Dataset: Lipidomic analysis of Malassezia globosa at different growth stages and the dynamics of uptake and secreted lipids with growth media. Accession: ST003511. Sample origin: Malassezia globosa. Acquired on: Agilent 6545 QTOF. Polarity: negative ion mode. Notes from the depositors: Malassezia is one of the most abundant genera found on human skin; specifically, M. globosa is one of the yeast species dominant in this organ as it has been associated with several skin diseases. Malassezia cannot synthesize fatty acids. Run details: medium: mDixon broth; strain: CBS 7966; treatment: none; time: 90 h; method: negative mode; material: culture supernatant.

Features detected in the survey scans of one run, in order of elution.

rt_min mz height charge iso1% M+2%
13.53 262.039 9.2e2 - - -
13.53 517.322 9.1e2 - - -
13.54 176.020 1.1e3 - - -
13.54 532.320 9.6e2 - - -
13.55 207.010 9.6e2 - - -
13.56 102.006 1.0e3 - - -
13.57 158.026 1.1e3 - - -
13.59 190.019 1.5e3 - - -
13.60 113.003 1.8e3 - - -
13.60 159.022 1.1e3 - - -
13.61 119.025 9.4e2 - - -
13.61 177.016 1.1e3 - - -
13.61 460.313 9.9e2 - - -
13.61 218.014 9.6e2 - - -
13.62 123.902 1.5e3 - - -
13.62 247.025 1.6e3 - - -
13.64 805.984 1.0e3 - - -
13.64 246.026 1.5e3 - - -
13.64 219.013 9.4e2 - - -
13.66 148.008 1.3e3 - - -
13.66 245.028 1.0e3 - - -
13.67 489.315 2.0e3 - - -
13.67 128.002 1.2e3 - - -
13.72 221.024 1.0e3 - - -
13.74 174.024 1.7e3 - - -
13.78 915.213 1.0e3 1 71 46
13.79 582.513 1.5e3 - - -
13.83 262.039 9.2e2 - - -
13.83 284.268 9.1e2 - - -
13.84 123.902 1.6e3 - - -
13.84 459.315 9.4e2 - - -
13.84 107.025 1.0e3 - - -
13.85 235.023 1.5e3 - - -
13.85 173.010 1.1e3 - - -
13.86 1096.861 9.9e2 1 61 -
13.87 246.065 9.7e2 - - -
13.87 1044.857 1.0e3 1 49 -
13.88 219.029 1.7e3 - - -
13.89 1095.859 1.4e3 - - -
13.89 247.063 1.3e3 - - -
